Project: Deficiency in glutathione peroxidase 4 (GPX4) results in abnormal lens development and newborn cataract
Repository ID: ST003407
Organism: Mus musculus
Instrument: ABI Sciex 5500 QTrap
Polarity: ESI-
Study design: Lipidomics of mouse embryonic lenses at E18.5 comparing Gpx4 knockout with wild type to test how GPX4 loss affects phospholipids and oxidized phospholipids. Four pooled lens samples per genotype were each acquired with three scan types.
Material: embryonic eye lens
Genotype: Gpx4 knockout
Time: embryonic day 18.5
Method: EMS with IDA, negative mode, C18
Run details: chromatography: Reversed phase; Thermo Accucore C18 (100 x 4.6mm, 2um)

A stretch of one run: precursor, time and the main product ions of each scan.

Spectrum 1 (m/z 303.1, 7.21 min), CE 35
196.3 100
154.2 27
238.2 20
256.3 11
222.5 6
262.4 6
258.6 5
282.4 5
282.9 4

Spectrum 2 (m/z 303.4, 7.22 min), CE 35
196.4 100
154.3 37
197.2 29
238.7 24
155.2 9
256.4 9
282.5 9
238.3 8
284.2 4

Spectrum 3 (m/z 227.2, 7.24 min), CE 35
162.4 100
142.3 91
186.4 66
206.6 56
178.5 35
182.6 31
120.0 29
164.5 29
166.3 28
187.5 26
207.6 24
159.1 19
138.4 18
158.3 15
198.2 15
182.1 13
227.3 13
211.5 12
208.5 8

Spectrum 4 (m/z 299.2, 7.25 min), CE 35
196.4 100
238.4 75
154.3 47
252.7 14
278.4 9

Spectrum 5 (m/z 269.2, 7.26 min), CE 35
248.4 100
228.3 59
164.7 56
182.4 36
180.5 32
184.4 32
164.3 28
220.3 19
223.9 19
138.4 18
178.4 16
188.3 15
162.7 14
204.3 14
240.2 12
116.3 12
222.4 11
144.2 11
170.8 4

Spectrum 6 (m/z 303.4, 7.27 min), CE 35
196.4 100
197.3 56
256.3 25
154.3 20
214.2 17
154.9 6
262.3 6

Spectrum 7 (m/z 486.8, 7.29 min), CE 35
486.5 100
322.4 74
426.5 32
342.5 31
386.4 30
446.4 27
466.5 24
340.4 23
362.5 21
302.4 21
366.6 21
406.4 17
346.4 17
316.4 13
310.6 11
382.4 10
298.1 9
358.5 9
349.5 8
408.4 8
327.8 8
314.2 8

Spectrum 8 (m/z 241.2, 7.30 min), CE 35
220.2 100
132.4 94
116.3 51
196.4 48
154.4 24
180.4 22
130.3 21
133.2 19
172.2 16
152.4 14
178.4 12
156.3 10
222.5 10
156.8 9
150.1 7
158.3 7
225.4 7
136.0 5
168.5 5
182.1 5
200.1 5

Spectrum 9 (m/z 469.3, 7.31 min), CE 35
222.5 100
301.6 96
366.6 79
337.7 35
100.1 32
272.6 32
424.7 18
304.4 15
310.6 14
338.6 12
344.3 12
244.6 12
368.3 9
408.4 6
322.4 6
324.6 6
354.4 5
450.6 5
316.6 5
204.3 4
202.3 4
309.3 4

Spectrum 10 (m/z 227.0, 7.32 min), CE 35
162.5 100
142.1 46
206.4 39
186.5 33
198.3 16
138.2 12
166.4 11
182.2 10
178.2 9
211.8 9
143.0 9
158.5 9
114.1 7
164.4 7
136.4 4
156.4 4

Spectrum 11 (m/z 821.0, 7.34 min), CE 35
820.8 100
801.0 62
508.3 49
570.5 49
616.7 42
392.5 38
390.4 33
430.7 33
614.6 33
576.6 31
489.4 29
446.4 27
492.3 27
700.8 27
402.6 25
416.6 25
349.5 22
516.5 22
674.7 22
378.3 20
298.3 18
374.7 18

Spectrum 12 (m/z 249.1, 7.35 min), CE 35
228.4 100
164.4 37
180.4 35
204.6 34
176.7 26
160.3 25
112.3 17
208.4 16
115.9 12
144.3 11
188.6 10
172.7 8
182.4 7
200.5 7
220.3 7
231.0 7
162.2 4
181.9 4

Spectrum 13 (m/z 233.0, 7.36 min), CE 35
186.4 100
214.3 78
172.2 42
168.4 32
116.3 29
120.3 26
164.5 25
212.6 25
166.3 17
216.4 16
184.6 14
144.1 13
204.6 13
128.2 11
167.1 11
215.3 11
192.9 9
196.8 6
212.1 6
204.1 5

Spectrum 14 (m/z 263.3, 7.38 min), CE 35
242.4 100
222.4 54
214.6 35
182.6 17
202.2 17
132.2 16
174.4 13
156.3 11
242.9 10
216.6 10
178.4 9
194.2 9
177.3 8
134.3 7
158.2 7
158.4 5
218.6 5

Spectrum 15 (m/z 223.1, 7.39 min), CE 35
182.4 100
202.3 76
154.3 46
158.4 43
194.4 40
150.3 34
178.2 30
120.5 20
116.5 19
140.1 14
164.2 14
138.4 10
162.2 9
134.2 9
180.4 9
176.5 8
179.3 8
156.1 7
159.1 6

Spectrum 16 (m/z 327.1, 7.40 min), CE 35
280.6 100
306.5 30
266.4 12
286.3 11
242.3 8
262.2 7
254.5 6
281.5 5
130.9 5
202.5 5
238.5 4
178.3 4

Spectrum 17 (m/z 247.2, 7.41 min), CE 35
200.4 100
226.4 100
206.3 69
198.4 55
178.4 48
140.5 18
179.0 14
180.5 10
231.6 8
176.3 8
201.6 8
142.3 7
182.4 7
184.9 7
218.4 7
176.9 6
186.5 6
199.4 6
228.2 5

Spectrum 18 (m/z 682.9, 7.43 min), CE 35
682.7 100
498.4 61
458.3 44
320.2 42
456.1 39
478.6 39
418.4 30
582.8 27
602.6 26
384.5 20
562.5 20
364.8 18
494.9 18
502.4 18
518.5 18
398.6 17
404.3 17
328.7 16
536.3 16
598.4 16
406.6 15
516.6 15

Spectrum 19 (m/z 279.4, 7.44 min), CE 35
279.3 100
238.2 97
258.2 77
174.3 58
218.6 58
259.0 52
150.2 45
234.4 35
175.1 32
210.5 32
231.2 26
196.5 23
130.1 19
194.5 19
217.8 19
186.2 13
190.2 13
239.5 13
232.4 10
223.6 6

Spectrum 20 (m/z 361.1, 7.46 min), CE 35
340.4 100
300.4 49
320.4 37
236.3 17
216.3 12
192.5 10
276.5 10
342.3 10
144.5 10
208.4 10
314.6 9
256.6 8
194.7 7
301.6 7
361.4 7
280.2 6
260.2 6
217.5 5
232.2 5
228.4 5
272.4 5
321.6 5

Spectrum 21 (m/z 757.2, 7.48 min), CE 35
492.5 100
424.4 57
434.5 37
532.4 37
544.5 37
440.5 35
550.6 35
596.4 33
406.5 32
527.4 32
592.6 32
352.7 30
462.4 30
630.7 30
364.6 28
442.4 27
574.6 27
676.5 27
386.6 25
466.3 25
536.5 25
552.5 25

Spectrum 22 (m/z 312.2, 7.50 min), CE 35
138.4 100
271.3 45
291.5 35
276.3 27
203.4 19
251.3 19
293.7 18
227.5 18
265.2 17
187.3 11
239.3 11
275.4 11
183.3 9
211.6 9
267.4 9
152.6 9
232.6 9
163.3 8
225.2 8
228.5 8
223.5 8
224.3 7

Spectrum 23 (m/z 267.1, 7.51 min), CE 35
226.3 100
246.3 91
142.5 52
222.6 48
202.4 46
238.6 43
267.4 39
170.6 34
182.3 34
162.4 33
216.5 33
116.2 30
178.3 29
196.7 25
206.6 20
110.0 18
199.1 14
228.4 14
183.1 13
206.0 11
198.2 9
216.2 6

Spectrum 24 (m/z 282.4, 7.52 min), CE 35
222.4 100
178.4 66
198.4 56
254.6 56
242.4 54
262.5 54
199.0 52
216.4 46
214.3 42
120.2 38
217.4 38
196.7 34
238.4 30
179.3 23
193.2 23
221.3 23
253.9 17
156.1 14
157.0 11
181.1 11
154.1 10
210.3 8

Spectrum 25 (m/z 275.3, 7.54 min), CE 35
254.3 100
214.3 43
206.5 30
186.4 30
234.4 28
230.4 20
162.4 20
190.3 20
158.4 18
210.5 18
170.3 17
130.1 15
178.4 14
142.3 12
226.3 12
120.3 11
188.6 11
228.5 11
232.1 10
174.1 9
256.1 8
229.1 7

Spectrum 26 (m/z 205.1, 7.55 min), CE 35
120.3 100
164.6 83
140.1 61
144.3 56
205.2 56
112.3 33
136.3 31
186.4 31
161.0 20
176.2 19
116.2 15

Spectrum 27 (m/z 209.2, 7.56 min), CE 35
160.3 100
188.2 96
144.3 70
124.3 65
162.4 63
168.4 63
164.5 54
104.2 41
180.3 37
172.3 31
112.3 28
140.2 23
120.4 21
146.0 16
148.2 16
110.2 14
145.0 14
136.6 10
142.1 4

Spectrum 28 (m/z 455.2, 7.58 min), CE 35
310.5 100
394.4 60
374.5 57
330.4 50
334.4 35
414.5 35
434.3 34
350.4 25
290.4 22
354.4 18
318.3 17
326.4 17
436.5 17
302.6 15
368.3 14
316.4 13
332.3 13
312.4 12
356.5 11
331.3 10
366.4 10
246.5 9

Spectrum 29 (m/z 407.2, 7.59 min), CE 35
366.4 100
346.4 47
386.4 43
326.5 42
306.3 39
292.2 36
360.5 24
282.4 17
336.3 17
318.5 16
322.5 15
302.5 12
298.4 11
310.7 11
274.3 9
262.4 9
186.2 8
350.2 8
342.2 7
236.4 6
338.4 6
348.1 6

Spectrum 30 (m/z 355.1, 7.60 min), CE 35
230.5 100
334.3 93
314.4 64
294.2 39
266.1 38
204.4 34
210.4 27
308.7 27
190.2 24
270.3 24
250.6 23
252.5 22
310.5 22
180.6 20
246.5 16
188.2 15
326.4 15
268.7 14
222.3 13
254.5 12
286.2 12
234.5 11

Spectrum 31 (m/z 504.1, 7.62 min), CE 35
503.8 100
171.5 5
483.6 5
463.4 4
377.6 4
359.4 4
327.9 4
419.7 3
363.6 2
455.5 2
273.4 2
403.6 2
355.4 2
459.7 2
460.7 2
335.4 2
379.4 2
443.5 2
217.3 1
423.5 1
319.2 1
380.0 1

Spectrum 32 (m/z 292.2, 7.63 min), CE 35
137.5 100
187.2 53
247.3 53
122.4 35
245.6 34
187.8 19
109.5 15
189.4 15
292.3 15
207.4 14
263.6 14
271.2 13
251.2 12
208.3 10
211.5 10
218.0 10
231.4 10
243.2 10
117.3 8
203.7 8
232.1 8
223.5 8

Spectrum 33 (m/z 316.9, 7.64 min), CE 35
232.3 100
296.4 70
192.3 68
276.4 64
212.3 61
214.4 52
256.3 47
248.2 45
274.4 38
172.4 36
246.7 36
168.4 33
212.9 29
164.3 27
252.2 26
270.3 24
204.5 20
200.3 19
152.3 17
210.3 17
298.0 13
258.1 12

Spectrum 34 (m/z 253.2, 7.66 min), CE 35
204.4 100
232.5 61
128.4 35
212.5 35
164.5 25
168.2 25
188.7 21
208.4 21
172.1 19
154.3 16
120.1 13
144.3 13
192.3 11
148.2 10
167.2 9
188.3 9
135.3 8
145.0 8
166.6 7
168.8 7
253.3 7
234.2 5

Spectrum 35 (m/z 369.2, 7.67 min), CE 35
328.5 100
348.4 76
308.5 53
324.6 47
264.5 40
244.4 37
204.3 32
224.3 25
216.1 18
246.3 18
280.8 18
300.2 17
369.6 16
304.4 15
196.4 14
320.5 14
262.2 13
198.6 13
322.5 12
268.3 12
220.2 11
288.4 11

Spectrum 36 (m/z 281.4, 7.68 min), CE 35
220.4 100
240.2 57
236.9 48
262.1 33

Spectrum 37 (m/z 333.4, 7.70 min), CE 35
188.3 100
228.4 86
312.3 69
208.5 66
218.4 53
272.3 46
292.4 45
286.8 37
333.6 37
204.3 36
180.4 34
313.4 33
288.7 30
112.1 25
196.6 25
210.1 25
160.3 24
164.5 23
198.2 23
333.2 19
159.6 18
248.4 18

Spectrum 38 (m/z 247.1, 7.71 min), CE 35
178.1 100
200.4 78
226.1 35
206.2 30
182.3 27
206.7 26
186.4 23
180.7 19
184.1 16
198.1 16
142.4 15
154.3 15
138.4 12
199.3 11
162.4 10
122.3 9
176.5 9
218.5 9
226.6 7
198.6 6
186.9 5
190.2 5

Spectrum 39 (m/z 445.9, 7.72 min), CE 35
385.4 100
425.4 84
341.4 66
365.4 58
405.5 57
168.3 54
208.5 46
301.4 46
321.5 44
325.3 36
361.4 32
180.3 31
212.4 31
313.3 30
281.4 26
311.4 26
345.4 25
297.3 23
343.2 23
339.5 22
399.2 21
216.6 21

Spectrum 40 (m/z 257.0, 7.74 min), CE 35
196.3 100
154.2 89
236.4 17
238.5 16
216.5 15
210.3 15
172.2 8
192.4 8
152.5 7
102.1 6
142.4 5
132.4 5

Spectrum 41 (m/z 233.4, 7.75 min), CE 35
186.5 100
116.2 73
188.7 38
184.8 29
152.3 27
192.4 25
128.4 19
214.7 19
172.3 15
212.2 12
204.8 4

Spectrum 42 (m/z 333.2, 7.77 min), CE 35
312.4 100
272.5 33
208.4 31
292.3 26
333.4 20
180.4 18
230.2 18
188.4 17
228.5 16
248.4 15
252.3 13
218.5 12
304.5 10
232.3 10
244.4 9
168.3 9
206.3 9
264.2 9
202.4 8
182.9 5
229.2 5
130.2 5

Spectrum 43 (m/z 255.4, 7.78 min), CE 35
150.2 100
210.2 83

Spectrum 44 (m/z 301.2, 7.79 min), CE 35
254.6 100
198.5 10
196.2 6
240.3 6
255.7 6
176.4 5

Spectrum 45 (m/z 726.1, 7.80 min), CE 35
725.8 100
254.4 74
461.5 68
441.2 53
457.2 45
726.4 42
427.5 30
283.6 26
305.3 26
383.5 26
539.5 23
561.5 23
603.5 23
313.3 21
440.6 19
337.8 17
351.1 17
473.4 17
501.6 17
516.3 17
666.1 17
355.6 15

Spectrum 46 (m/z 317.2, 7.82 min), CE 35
232.3 100
274.4 59
296.3 51
256.4 46
276.4 44
317.1 37
168.4 35
212.2 35
228.4 31
274.9 30
192.4 24
214.5 22
164.5 21
248.5 20
272.5 17
120.7 16
220.3 15
226.4 14
188.4 14
149.0 12
184.2 11
231.1 10

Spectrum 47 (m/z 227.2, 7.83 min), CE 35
162.4 100
142.3 87
206.4 55
182.4 46
166.3 29
186.4 28
178.2 27
198.3 20
208.3 13
122.4 12
158.4 10
124.3 6
134.6 5
198.6 5
116.2 5
157.2 5
180.4 5

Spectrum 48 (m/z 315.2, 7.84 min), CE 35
294.4 100
268.5 50
230.4 49
190.4 46
315.4 43
210.5 40
187.1 38
266.5 36
186.3 31
170.2 29
235.0 28
214.4 25
274.4 25
144.5 24
250.4 24
234.3 23
192.3 23
213.2 13
278.8 12
208.9 11
188.1 7
244.3 5

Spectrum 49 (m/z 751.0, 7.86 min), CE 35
546.6 100
420.5 74
750.6 74
354.0 73
564.5 59
496.5 48
566.6 48
364.6 45
446.4 44
340.8 40
380.2 40
486.5 37
526.6 37
456.7 36
690.6 32
732.7 32
466.4 29
478.5 29
484.4 29
730.7 27
306.2 26
400.6 26

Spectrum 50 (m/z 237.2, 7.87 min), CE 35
216.3 100
152.3 39
196.2 34
132.3 31
124.2 30
104.3 19
176.4 17
237.3 16
172.6 13
218.5 12
148.4 11
166.1 10
133.1 9
178.1 9
154.1 7
164.6 7
208.5 7
156.6 6
180.3 6
168.2 5
208.1 5
152.9 5

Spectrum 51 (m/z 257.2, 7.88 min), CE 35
154.4 100
196.4 80
238.4 18
194.5 11
136.3 9
236.2 7
152.3 6
172.6 5
228.6 5
192.1 4
216.3 4

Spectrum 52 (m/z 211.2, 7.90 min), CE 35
136.3 100
190.6 92
166.3 73
170.4 61
182.1 53
142.2 39
211.4 39
148.4 27
116.2 25
146.4 24
155.4 23
164.4 23
167.2 22
156.4 18
144.3 12
163.8 12
172.5 12
140.2 11
134.3 10
155.9 7
138.1 5

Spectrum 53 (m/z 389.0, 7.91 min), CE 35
368.4 100
348.3 79
328.5 77
304.4 31
308.3 27
300.4 24
282.5 20
370.3 20
264.3 20
340.5 19
342.6 18
236.4 15
240.4 14
330.0 13
224.4 11
238.3 11
184.4 11
280.7 11
220.5 10
254.2 10
258.4 10
214.5 9

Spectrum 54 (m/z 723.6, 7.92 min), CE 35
282.6 100
723.3 62
456.8 9

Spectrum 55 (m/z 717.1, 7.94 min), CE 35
472.3 100
716.9 97
696.7 44
452.5 39
392.4 38
512.4 36
507.8 34
396.5 32
488.5 32
352.3 31
528.4 30
310.3 28
360.1 28
556.5 26
592.5 26
332.6 24
334.7 24
440.0 24
633.3 23
298.4 22
424.5 21
508.6 21

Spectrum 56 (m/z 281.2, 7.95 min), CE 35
260.5 100
240.4 77
220.3 65
216.2 23

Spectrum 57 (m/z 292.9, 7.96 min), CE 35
192.6 100
220.6 85
235.5 45
236.1 43
248.8 38
158.6 32
274.5 25
252.5 23
180.4 22
191.5 20
274.1 20
232.3 19
272.5 19
204.3 17
216.4 13
164.3 11
264.6 11
188.4 6
222.2 5
184.2 4

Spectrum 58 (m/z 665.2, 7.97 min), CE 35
338.5 100
584.5 62
420.4 51
604.6 51
480.6 36
362.6 31
400.4 27
440.5 27
384.1 26
390.3 24
520.7 24
418.5 23
352.2 23
438.4 23
456.5 21
540.6 20
544.6 19
380.4 18
396.4 18
436.4 18
560.7 18
372.3 18

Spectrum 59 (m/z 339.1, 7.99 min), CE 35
298.3 100
318.5 78
162.5 53
220.3 37
278.3 34
194.5 19
214.4 18
235.5 18
186.2 17
319.5 14
122.1 13
254.4 13
270.1 12
280.5 11
232.3 10
299.5 9
234.4 8
230.5 8
290.2 8
170.3 8
311.0 8
252.3 7

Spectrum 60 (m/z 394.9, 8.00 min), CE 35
354.4 100
334.5 93
374.4 83
314.5 62
306.4 46
310.3 39
312.4 32
376.5 23
294.4 17
326.4 17
330.4 17
250.2 16
182.2 14
290.4 13
248.4 13
268.6 13
222.5 12
348.8 12
220.6 12
270.4 12
316.4 12
230.4 11

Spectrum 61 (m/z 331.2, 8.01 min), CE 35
310.4 100
216.4 41
290.3 27
206.3 26
234.4 22
226.3 19
250.4 15
246.5 12
178.2 11
302.6 11
284.5 11
194.3 9
311.7 8
208.3 8
202.3 8
242.5 7
292.5 7
186.5 7
226.7 7
138.5 7
312.2 5

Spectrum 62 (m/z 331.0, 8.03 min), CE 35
310.4 100
182.4 23
302.3 21
216.2 19
290.3 17
262.3 16
266.5 15
246.4 13
196.2 12
204.1 11
210.6 10
291.9 10
206.2 10
226.4 10
202.7 7
230.5 7
194.3 7
222.5 6
138.8 5
248.2 5
198.4 5
228.5 5

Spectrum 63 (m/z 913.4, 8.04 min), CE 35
913.3 100
604.9 35
634.9 6
436.7 5
655.0 4
653.9 3
346.7 2
606.1 2
